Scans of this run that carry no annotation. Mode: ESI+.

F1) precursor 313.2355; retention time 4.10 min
'103.0551': 1, '112.0752': 19
'115.0533': 4, '131.0495': 4
'135.0473': 3, '138.0947': 2
'141.0698': 18, '142.0718': 1
'159.0471': 2, '164.1066': 3
'169.0647': 18, '170.0674': 2
'197.0607': 8, '199.0754': 7
'200.0802': 1, '227.0704': 31
'228.0719': 6, '313.2349': 100

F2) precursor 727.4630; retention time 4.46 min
'131.0841': 2, '171.1148': 2
'173.1311': 2, '177.1138': 2
'199.0967': 2, '271.1547': 2
'287.1413': 2, '425.2652': 1
'485.2897': 4, '545.3077': 4
'546.3271': 2, '605.3192': 3
'641.3492': 3, '665.3522': 3
'724.4047': 4, '725.2931': 2
'725.3746': 33, '727.4615': 100

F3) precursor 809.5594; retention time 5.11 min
'89.0588': 1, '117.0894': 1
'131.0719': 1, '133.0847': 1
'134.0882': 1, '166.0912': 1
'177.1095': 1, '788.5653': 1
'805.6047': 2, '806.6150': 1
'809.5588': 100

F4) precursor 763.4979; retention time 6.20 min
'156.1037': 2, '355.2553': 2
'480.2731': 2, '703.4954': 4
'761.5034': 83, '763.4976': 100

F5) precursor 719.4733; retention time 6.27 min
'187.1608': 2, '275.1147': 2
'311.2957': 2, '312.3013': 2
'717.4772': 75, '719.4708': 100

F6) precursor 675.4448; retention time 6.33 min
'81.0720': 1, '117.0904': 1
'311.2857': 1, '363.1655': 2
'407.1904': 1, '508.5186': 1
'537.4796': 1, '615.4529': 3
'673.4508': 44, '675.4459': 100

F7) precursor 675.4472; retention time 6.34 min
'89.0577': 2, '117.0935': 2
'170.1133': 1, '184.1354': 1
'224.2393': 2, '245.2288': 1
'269.1927': 1, '275.1144': 1
'280.1816': 1, '363.1548': 1
'386.8224': 1, '407.1784': 1
'508.5127': 1, '615.4501': 2
'673.4502': 43, '675.4449': 100

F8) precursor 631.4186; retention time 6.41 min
'156.1078': 1, '182.0823': 1
'284.1503': 1, '319.1344': 2
'565.4357': 1, '568.4299': 3
'571.4211': 3, '585.3860': 1
'629.4238': 60, '631.4188': 100

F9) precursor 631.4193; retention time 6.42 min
'87.0455': 1, '96.0915': 1
'98.9846': 1, '129.0646': 1
'147.0456': 1, '163.1387': 1
'203.1781': 1, '224.0809': 1
'284.1423': 2, '363.1444': 1
'568.4185': 2, '571.4193': 1
'585.4203': 1, '587.4309': 1
'629.3096': 1, '629.4235': 38
'629.4995': 1, '631.4204': 100

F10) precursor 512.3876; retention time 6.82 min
'89.0632': 4, '93.0751': 7
'109.1038': 11, '142.0278': 100
'143.0277': 10, '161.1385': 5
'165.1601': 4, '203.1268': 4
'216.0486': 5, '217.1914': 4
'283.2676': 5, '369.3495': 4
'371.3581': 5, '389.3448': 4
'390.7216': 6, '495.5062': 5
'509.2369': 4, '509.3542': 4

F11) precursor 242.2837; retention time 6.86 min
'99.1197': 24, '242.2859': 100

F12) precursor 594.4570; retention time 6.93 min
'89.0604': 3, '206.0650': 3
'311.2947': 100, '312.2985': 24
'315.1447': 3, '470.3533': 3
'549.4274': 3, '591.3787': 2
'594.4586': 9

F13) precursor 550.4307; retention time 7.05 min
'151.1248': 2, '225.1260': 4
'243.1325': 2, '311.2951': 100
'312.2982': 21, '313.3045': 4

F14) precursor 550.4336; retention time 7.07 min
'151.1237': 2, '225.1215': 5
'243.1323': 3, '311.2954': 100
'312.2982': 21, '313.2996': 3
'337.2485': 2, '355.2596': 3
'505.4050': 4, '550.4294': 3

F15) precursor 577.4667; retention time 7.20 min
'89.0610': 2, '133.0851': 3
'311.2982': 10, '312.3024': 2
'339.3245': 100, '340.3279': 26

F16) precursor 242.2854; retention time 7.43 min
'99.1173': 4, '111.1191': 8
'119.0844': 10, '154.1306': 12
'200.1998': 12, '242.2866': 100

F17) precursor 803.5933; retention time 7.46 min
'87.0444': 3, '132.0887': 2
'172.1252': 2, '175.1340': 4
'184.0765': 2, '311.2964': 4
'312.1732': 2, '366.0279': 2
'367.3554': 2, '368.3562': 5
'575.7521': 2, '647.4020': 2
'653.9475': 2, '782.5925': 3
'799.6414': 3, '800.6477': 3
'801.6029': 2, '803.5895': 100

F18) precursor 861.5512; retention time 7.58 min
'149.0598': 15, '163.1124': 100
'164.1151': 16, '219.1732': 17
'415.1746': 47, '429.3726': 9
'431.3509': 10, '471.2374': 52
'472.2404': 16, '527.2999': 53
'528.3032': 19, '581.2372': 28
'582.2421': 14, '637.3001': 29
'638.3062': 13, '675.3531': 14
'693.3675': 14, '731.4137': 12

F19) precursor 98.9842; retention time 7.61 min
'98.0714': 18, '98.9839': 100
'99.0611': 3

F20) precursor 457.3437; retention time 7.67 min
'79.0574': 3, '85.1026': 3
'90.0553': 4, '113.1324': 3
'123.1162': 4, '144.1071': 4
'149.1338': 4, '187.0359': 2
'203.0836': 4, '271.3224': 3
'289.1537': 4, '300.1743': 3
'311.2934': 4, '364.2855': 3
'397.3861': 5, '398.3875': 3
'455.3239': 4, '457.3443': 100

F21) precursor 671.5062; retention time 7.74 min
'102.0688': 3, '119.0853': 3
'133.1045': 3, '141.1274': 4
'143.0894': 3, '147.1203': 4
'179.1080': 4, '195.1378': 3
'225.1597': 3, '261.1857': 6
'281.2334': 3, '299.2606': 20
'300.2612': 7, '357.2780': 19
'367.3513': 4, '368.3522': 3
'669.4937': 14, '671.5090': 100

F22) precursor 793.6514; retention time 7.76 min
'96.0955': 1, '98.9860': 2
'172.1213': 1, '246.2068': 1
'311.2963': 5, '312.2957': 3
'320.1528': 2, '329.2448': 1
'354.3700': 2, '362.1554': 2
'364.3578': 3, '381.3780': 2
'418.2261': 2, '509.3919': 1
'789.5505': 2, '790.5320': 2
'791.5628': 9, '793.6542': 100

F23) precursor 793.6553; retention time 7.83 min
'98.9833': 1, '117.0933': 1
'159.1161': 1, '165.0885': 1
'293.2018': 1, '311.2931': 6
'312.2959': 4, '313.3049': 1
'357.3199': 2, '527.5790': 1
'535.1050': 1, '543.3761': 1
'631.4139': 1, '651.4642': 1
'789.5501': 1, '791.5687': 14
'792.0192': 1, '793.6545': 100

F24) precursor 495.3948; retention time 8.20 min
'95.0872': 3, '98.9841': 100
'116.9934': 19, '187.0342': 3
'236.2374': 4, '255.2205': 2
'267.1745': 12, '337.2348': 2
'453.3274': 3, '457.3434': 3

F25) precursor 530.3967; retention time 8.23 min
'120.0888': 3, '121.0650': 7
'122.0736': 12, '123.0144': 3
'124.1135': 3, '136.0892': 9
'137.0976': 12, '152.0824': 5
'164.0824': 33, '165.0916': 75
'166.0943': 11, '176.9906': 3
'205.1181': 6, '265.1109': 4
'430.3818': 100, '431.3832': 48
'432.3880': 7, '528.4694': 3

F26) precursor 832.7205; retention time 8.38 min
'145.0981': 2, '176.1394': 2
'227.1979': 2, '243.1398': 2
'283.2632': 24, '284.2643': 3
'310.2767': 2, '311.2933': 33
'312.2984': 4, '318.2465': 2
'323.2949': 3, '397.3427': 2
'399.2447': 2, '789.5560': 2
'828.5245': 3, '829.6387': 10
'830.6435': 3, '832.7229': 100

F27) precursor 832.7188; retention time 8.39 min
'87.0431': 3, '89.0588': 1
'146.1068': 1, '178.1300': 1
'184.0736': 1, '233.1726': 1
'261.1649': 2, '282.2655': 1
'283.2619': 17, '284.2590': 2
'299.1220': 2, '309.2760': 3
'311.2921': 19, '312.2965': 3
'339.2941': 1, '829.6346': 7
'830.6265': 6, '832.7235': 100

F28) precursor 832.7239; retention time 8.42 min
'87.0444': 1, '147.0467': 1
'184.0731': 1, '221.1628': 1
'275.1239': 1, '283.2636': 16
'284.2681': 3, '299.1348': 1
'309.2819': 3, '310.2839': 1
'311.2960': 26, '312.3015': 2
'325.3139': 1, '829.5898': 2
'829.6464': 8, '829.7075': 2
'830.6555': 3, '832.7224': 100

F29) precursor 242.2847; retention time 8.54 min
'218.9573': 5, '242.2839': 100

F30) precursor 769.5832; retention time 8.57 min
'87.0409': 3, '108.0837': 3
'117.0903': 3, '164.0706': 4
'199.1692': 3, '279.0864': 3
'283.2615': 4, '294.1324': 2
'311.2940': 100, '312.1444': 2
'312.2955': 19, '442.2909': 2
'554.4099': 6, '610.4666': 3
'766.6266': 3, '767.4947': 3
'767.6379': 64, '769.5787': 92

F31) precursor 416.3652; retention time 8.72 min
'95.0851': 3, '117.9901': 2
'121.0658': 4, '122.0745': 3
'123.0816': 3, '147.0459': 2
'150.0678': 17, '151.0756': 100
'152.0828': 8, '159.0799': 4
'176.0829': 4, '177.0934': 6
'189.0909': 2, '191.1060': 16
'205.1225': 3, '414.3773': 3
'416.3656': 67

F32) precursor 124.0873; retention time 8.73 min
'108.0460': 12, '124.0864': 100

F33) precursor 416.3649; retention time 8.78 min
'107.0495': 3, '121.0657': 2
'122.0743': 4, '123.0806': 11
'135.0820': 3, '150.0690': 13
'151.0758': 100, '152.0793': 7
'161.0590': 3, '163.1111': 2
'177.0910': 11, '191.1073': 19
'205.1251': 4, '416.3651': 87

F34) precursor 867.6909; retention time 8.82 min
'98.9839': 3, '255.2306': 1
'267.1717': 1, '283.2620': 1
'297.2745': 4, '298.2828': 3
'299.2891': 1, '311.2941': 6
'312.2979': 5, '325.2805': 1
'435.3609': 1, '597.4350': 1
'863.7312': 4, '864.6285': 1
'864.7225': 3, '865.6494': 1
'865.7256': 2, '867.6890': 100

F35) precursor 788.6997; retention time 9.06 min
'95.0871': 3, '108.0857': 3
'117.0931': 5, '139.1095': 3
'217.1763': 4, '227.1971': 6
'237.2468': 3, '239.2282': 3
'255.2345': 4, '283.2642': 63
'284.2642': 9, '309.2791': 15
'311.2929': 36, '312.2967': 11
'325.2803': 8, '785.5940': 11
'786.6716': 4, '788.6973': 100

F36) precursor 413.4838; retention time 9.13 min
'81.0908': 16, '96.9507': 5
'97.0903': 16, '107.1110': 4
'109.0933': 21, '109.1291': 5
'110.0963': 6, '121.0966': 5
'122.1351': 5, '123.1452': 4
'142.1132': 5, '175.1198': 7
'183.1609': 7, '242.9266': 4
'255.2654': 5, '395.4579': 5
'411.4668': 100, '413.4835': 60

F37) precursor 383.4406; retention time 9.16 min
'97.1302': 4, '98.1282': 4
'99.1093': 4, '115.0809': 3
'147.1542': 3, '172.1435': 4
'185.1543': 11, '186.1608': 9
'187.1702': 74, '188.1750': 5
'195.1419': 5, '199.1746': 6
'200.1826': 3, '205.2118': 3
'211.1793': 5, '213.1905': 6
'381.4226': 10, '383.4392': 100

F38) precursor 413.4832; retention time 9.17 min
'79.0719': 2, '81.0896': 2
'83.0699': 2, '83.1083': 1
'95.1084': 3, '97.0899': 15
'97.1218': 2, '107.1121': 2
'109.0928': 30, '123.1103': 2
'147.1515': 2, '163.1858': 2
'177.1692': 2, '255.2778': 2
'273.2947': 2, '395.4684': 3
'411.4669': 3, '413.4831': 100

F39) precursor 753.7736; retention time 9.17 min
'149.0957': 1, '255.2970': 2
'256.2991': 1, '283.3379': 2
'284.3388': 1, '285.3474': 1
'389.4581': 1, '497.4617': 1
'749.8210': 4, '750.8162': 4
'751.7776': 1, '751.8111': 1
'753.7758': 100

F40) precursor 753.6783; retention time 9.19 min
'87.0643': 1, '257.2625': 1
'283.2970': 1, '284.3024': 1
'285.3091': 1, '311.3295': 1
'312.3354': 1, '613.6786': 1
'696.6893': 1, '704.6677': 1
'735.3549': 1, '746.2945': 1
'749.7168': 6, '750.7276': 8
'751.3563': 1, '751.6666': 1
'751.7350': 3, '753.6787': 100

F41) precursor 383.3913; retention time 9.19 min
'129.0629': 3, '143.0952': 2
'157.0973': 7, '161.1043': 2
'171.1116': 5, '172.1229': 5
'173.1268': 5, '185.1306': 6
'186.1400': 8, '187.1465': 51
'188.1476': 3, '197.1331': 3
'199.1479': 13, '200.1526': 5
'201.1608': 2, '368.3654': 4
'379.8085': 3, '383.3899': 100

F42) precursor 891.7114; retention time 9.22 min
'255.2303': 16, '256.2337': 2
'283.2626': 100, '284.2658': 19
'285.2695': 3, '311.2940': 13
'312.2965': 3

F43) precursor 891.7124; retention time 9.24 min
'255.2319': 15, '256.2349': 4
'283.2634': 100, '284.2663': 17
'311.2948': 18, '312.2993': 5

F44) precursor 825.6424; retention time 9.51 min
'85.0847': 1, '255.2300': 1
'283.2389': 1, '283.2654': 4
'284.2637': 3, '285.2638': 1
'299.1227': 1, '309.2669': 1
'311.2972': 1, '406.2247': 1
'529.9123': 1, '541.3758': 1
'549.4004': 1, '569.3989': 2
'812.9001': 1, '822.6738': 1
'822.7233': 1, '825.6432': 100

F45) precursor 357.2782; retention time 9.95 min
'95.0461': 52, '97.1000': 65
'107.0869': 86, '109.0989': 73
'133.0991': 61, '139.1503': 47
'146.1012': 55, '161.1319': 100
'187.1511': 62, '189.1712': 50
'223.1663': 44, '237.1828': 58
'261.1837': 94, '275.1983': 76
'297.2162': 61, '339.2760': 92
'339.3388': 41, '340.3516': 61

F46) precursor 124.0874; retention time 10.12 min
'83.0585': 6, '124.0869': 100

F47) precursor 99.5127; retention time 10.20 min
'88.0037': 14, '97.0116': 100
'97.1994': 9, '99.5107': 15

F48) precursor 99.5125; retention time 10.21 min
'85.9421': 11, '88.0040': 22
'96.0101': 60, '97.0090': 100
'98.0075': 38

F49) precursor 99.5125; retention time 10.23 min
'74.9378': 13, '78.9990': 8
'87.0038': 65, '88.0040': 34
'90.9482': 12, '91.9475': 7
'96.0115': 25, '97.0110': 100
'98.0102': 31

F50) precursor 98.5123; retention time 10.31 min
'77.9956': 9, '87.0037': 100
'87.0628': 3, '95.0110': 13
'96.0086': 80, '96.0929': 4

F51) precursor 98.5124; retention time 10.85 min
'86.0071': 44, '87.0023': 35
'88.9520': 14, '95.9503': 19
'96.0088': 100

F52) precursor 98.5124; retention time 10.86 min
'78.0010': 20, '86.0060': 7
'87.0040': 59, '87.0284': 8
'87.0601': 3, '90.9460': 7
'96.0091': 100

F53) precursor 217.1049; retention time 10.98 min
'87.0454': 12, '92.8985': 6
'126.9838': 9, '133.9315': 17
'151.9409': 10, '172.9384': 15
'189.9226': 5, '198.8990': 10
'205.9441': 12, '217.1035': 100

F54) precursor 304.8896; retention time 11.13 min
'79.0518': 15, '126.9655': 15
'177.8640': 30, '198.8819': 17
'199.9020': 14, '215.9004': 32
'219.9987': 18, '226.8528': 17
'226.8930': 100, '231.8920': 26
'252.9172': 18, '253.8815': 52
'263.9048': 31, '276.9012': 19
'280.8683': 42, '281.8782': 45
'282.8741': 14, '282.9191': 15

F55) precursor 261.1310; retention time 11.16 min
'154.9924': 15, '166.0063': 5
'180.9230': 8, '204.9429': 12
'214.8844': 10, '216.0166': 10
'256.9197': 10, '259.1159': 13
'261.1292': 100

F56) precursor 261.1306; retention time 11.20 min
'137.9677': 11, '166.9869': 12
'214.9252': 8, '216.1078': 11
'231.9003': 6, '234.9078': 10
'259.2132': 11, '261.1334': 100

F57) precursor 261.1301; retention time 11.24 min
'86.0975': 13, '129.9572': 11
'149.9644': 10, '166.0295': 8
'196.9179': 6, '245.9291': 9
'255.9189': 6, '259.1138': 7
'261.1300': 100

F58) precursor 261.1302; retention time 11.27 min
'98.9674': 10, '109.1081': 12
'133.9653': 12, '156.1764': 8
'191.8804': 11, '208.8840': 13
'236.8889': 9, '245.9241': 10
'250.8471': 9, '255.9137': 10
'259.1179': 36, '261.1308': 100

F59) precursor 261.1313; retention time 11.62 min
'149.1354': 7, '225.1173': 10
'259.1241': 14, '261.1290': 100

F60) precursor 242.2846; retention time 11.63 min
'179.1169': 5, '242.2835': 100

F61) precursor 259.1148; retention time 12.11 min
'85.1002': 4, '149.0913': 7
'187.0621': 6, '197.1196': 4
'234.9387': 8, '235.1489': 4
'237.0025': 5, '240.2734': 3
'248.9024': 4, '253.8813': 10
'257.2484': 9, '257.3046': 6
'259.1177': 100

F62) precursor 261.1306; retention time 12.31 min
'96.9350': 7, '188.1058': 9
'204.8764': 3, '206.8663': 6
'231.8843': 7, '261.1272': 100

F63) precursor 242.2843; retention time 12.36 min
'85.1004': 4, '242.2839': 100

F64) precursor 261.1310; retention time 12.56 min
'90.9522': 10, '111.1165': 6
'133.9892': 14, '192.9631': 10
'219.0955': 12, '231.8958': 8
'237.9439': 8, '238.8609': 11
'239.0840': 9, '261.1304': 100

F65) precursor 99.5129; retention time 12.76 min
'74.9376': 9, '87.0042': 26
'88.0053': 55, '90.9481': 10
'96.0085': 40, '97.0108': 100

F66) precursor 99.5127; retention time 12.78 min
'87.0061': 18, '92.9459': 17
'96.0123': 46, '97.0093': 100
'98.0067': 20

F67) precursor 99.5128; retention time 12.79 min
'87.0034': 27, '88.0060': 20
'89.0039': 8, '92.9471': 5
'93.0884': 5, '93.9951': 8
'94.9436': 5, '95.9853': 7
'96.0095': 29, '97.0092': 100

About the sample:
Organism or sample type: Homo sapiens
MS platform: maXis
Study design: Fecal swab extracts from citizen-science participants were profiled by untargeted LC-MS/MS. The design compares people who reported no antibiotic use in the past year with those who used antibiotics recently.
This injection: method: RP C18 LC-MS/MS positive, maXis qTOF; extract: 90% ethanol; material: feces (swab extract)
Data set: AMG 500 antibiotics 09222016
